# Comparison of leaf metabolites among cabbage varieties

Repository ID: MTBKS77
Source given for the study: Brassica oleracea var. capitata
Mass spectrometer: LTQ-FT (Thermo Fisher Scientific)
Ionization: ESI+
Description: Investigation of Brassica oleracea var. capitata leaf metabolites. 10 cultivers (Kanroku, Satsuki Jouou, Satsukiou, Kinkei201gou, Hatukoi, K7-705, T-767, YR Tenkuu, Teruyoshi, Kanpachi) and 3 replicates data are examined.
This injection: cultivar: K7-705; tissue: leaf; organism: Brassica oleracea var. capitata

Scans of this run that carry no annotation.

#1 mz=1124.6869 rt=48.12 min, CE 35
strong (>30%): 1066.643
medium (5-30%): 995.645 1065.632 1105.681 1106.659

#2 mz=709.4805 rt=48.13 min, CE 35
strong (>30%): 597.429
medium (5-30%): 377.300 499.949 575.389 596.722 611.569 629.593 638.646 691.402
weak (<5%): 471.401 497.410

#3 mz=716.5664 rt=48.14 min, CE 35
strong (>30%): 357.315 491.325 502.280 573.860 685.205
medium (5-30%): 221.216 466.818 492.518 493.342 542.308 572.749 604.389 618.005 619.560 642.884 658.298

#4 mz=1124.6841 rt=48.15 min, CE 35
strong (>30%): 1065.695 1066.635
medium (5-30%): 994.565 995.615 1105.654 1106.635
weak (<5%): 1038.729 1096.623

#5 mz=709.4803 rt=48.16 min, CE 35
strong (>30%): 596.470 597.528
medium (5-30%): 261.056 352.219 471.393 575.404 611.528 620.137 638.799 690.792
weak (<5%): 372.214 567.519 578.507 579.565 681.104

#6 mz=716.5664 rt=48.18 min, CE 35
strong (>30%): 331.197 536.589 548.262 569.618 573.377 604.918 618.495 699.219
medium (5-30%): 307.121 309.332 311.311 505.066 554.451 646.814 657.997 673.640 698.496

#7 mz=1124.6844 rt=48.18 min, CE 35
strong (>30%): 1065.619 1066.613
medium (5-30%): 994.568 995.600 1105.636 1106.624
weak (<5%): 1038.620

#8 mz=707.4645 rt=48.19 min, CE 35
strong (>30%): 595.460

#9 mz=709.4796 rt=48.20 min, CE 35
strong (>30%): 597.437
medium (5-30%): 540.920 595.755 596.549 611.387 638.433 690.322 691.373
weak (<5%): 467.410 510.163 594.731 605.538 621.385

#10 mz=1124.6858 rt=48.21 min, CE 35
strong (>30%): 1065.654 1066.594
medium (5-30%): 994.559 995.653 1105.616 1106.626
weak (<5%): 1038.604 1096.590

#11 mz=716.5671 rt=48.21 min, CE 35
strong (>30%): 362.228 390.423 466.488 544.757 554.517 657.388
medium (5-30%): 376.697 451.664 463.532 465.196 491.246 492.429 575.622 591.356 604.223 611.374 618.496 626.372 644.910 670.320 672.151 684.382

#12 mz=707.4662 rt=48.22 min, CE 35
strong (>30%): 595.387
medium (5-30%): 613.617
weak (<5%): 577.588 609.417 689.609

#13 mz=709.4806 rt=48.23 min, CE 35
strong (>30%): 597.476

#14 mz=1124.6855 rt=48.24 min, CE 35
strong (>30%): 1066.633
medium (5-30%): 995.565 1065.672 1105.829 1106.632
weak (<5%): 1096.628

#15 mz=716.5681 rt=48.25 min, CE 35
strong (>30%): 465.479 554.559 575.422
medium (5-30%): 251.060 279.993 335.191 341.274 353.137 375.379 538.478 590.750 618.066 633.139 645.532 688.390 689.672

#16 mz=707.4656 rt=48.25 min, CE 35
strong (>30%): 595.433
medium (5-30%): 613.734

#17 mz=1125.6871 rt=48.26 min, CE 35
strong (>30%): 1066.573 1067.604
medium (5-30%): 996.709 1106.813 1107.647
weak (<5%): 1097.615

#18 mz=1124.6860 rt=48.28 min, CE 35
strong (>30%): 1065.653 1066.616
medium (5-30%): 994.674 995.651 1105.647 1106.637
weak (<5%): 1038.628

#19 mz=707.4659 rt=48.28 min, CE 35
strong (>30%): 595.414
medium (5-30%): 609.298 613.550
weak (<5%): 573.543

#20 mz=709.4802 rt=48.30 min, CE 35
strong (>30%): 597.494
medium (5-30%): 352.230 510.524 575.054 593.681 596.354 611.363 638.394 691.453
weak (<5%): 372.870 461.138 511.550 592.509 595.450

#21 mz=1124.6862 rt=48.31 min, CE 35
strong (>30%): 1065.631 1066.620
medium (5-30%): 994.534 995.646 1105.650 1106.610

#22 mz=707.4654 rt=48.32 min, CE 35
strong (>30%): 595.421
medium (5-30%): 594.719 689.432
weak (<5%): 573.436

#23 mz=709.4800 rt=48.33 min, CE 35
strong (>30%): 597.582
medium (5-30%): 353.346 471.157 593.433 596.644 611.471 638.556 691.252
weak (<5%): 510.275 515.405 523.372 526.159

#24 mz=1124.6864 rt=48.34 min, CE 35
strong (>30%): 1065.658 1066.606
medium (5-30%): 995.669 1105.646 1106.626
weak (<5%): 994.566 1038.589 1096.578

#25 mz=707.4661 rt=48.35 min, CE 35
strong (>30%): 595.533
medium (5-30%): 613.600
weak (<5%): 539.642

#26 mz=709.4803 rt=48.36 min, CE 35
strong (>30%): 596.992 597.661
medium (5-30%): 327.143 452.415 510.425 575.538 611.314 629.541 638.625 691.441
weak (<5%): 259.205 275.190 375.280 453.508 505.523 560.621 652.536

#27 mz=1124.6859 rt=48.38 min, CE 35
strong (>30%): 1065.831 1066.690
medium (5-30%): 995.708 1096.610 1105.740 1106.683
weak (<5%): 994.739 1038.671

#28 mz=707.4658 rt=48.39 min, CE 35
strong (>30%): 595.528
medium (5-30%): 573.473
weak (<5%): 521.469 539.449 613.635

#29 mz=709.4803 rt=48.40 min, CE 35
strong (>30%): 597.499
medium (5-30%): 398.388 471.125 537.167 543.440 575.682 579.579 589.280 596.396 599.869 609.415 611.641 633.401 676.591 691.522
weak (<5%): 302.298 381.052 423.383

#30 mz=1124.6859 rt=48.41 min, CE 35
strong (>30%): 1065.692 1066.624
medium (5-30%): 994.586 995.543 1105.652 1106.604

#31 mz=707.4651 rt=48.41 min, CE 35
strong (>30%): 595.424

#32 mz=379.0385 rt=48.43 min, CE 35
strong (>30%): 309.993 310.972

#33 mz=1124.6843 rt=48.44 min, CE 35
strong (>30%): 1065.676 1066.635
medium (5-30%): 994.603 995.681 1105.653 1106.601

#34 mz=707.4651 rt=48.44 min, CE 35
strong (>30%): 595.502
medium (5-30%): 521.519 613.628

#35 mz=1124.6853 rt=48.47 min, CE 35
strong (>30%): 1066.634
medium (5-30%): 995.534 1065.662 1105.889 1106.699
weak (<5%): 1038.656

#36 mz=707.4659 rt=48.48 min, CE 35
strong (>30%): 595.409

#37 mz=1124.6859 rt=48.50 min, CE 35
strong (>30%): 1065.737 1066.659
medium (5-30%): 995.660 1105.668 1106.600

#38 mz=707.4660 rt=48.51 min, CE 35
strong (>30%): 595.451
medium (5-30%): 395.425 609.468 689.371
weak (<5%): 573.557

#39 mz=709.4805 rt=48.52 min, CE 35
strong (>30%): 597.561
medium (5-30%): 510.041 575.597 596.577 611.164 638.613 691.368
weak (<5%): 439.430

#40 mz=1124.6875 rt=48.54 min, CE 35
strong (>30%): 1065.654 1066.614
medium (5-30%): 995.603 1105.629 1106.638
weak (<5%): 994.553 1096.707
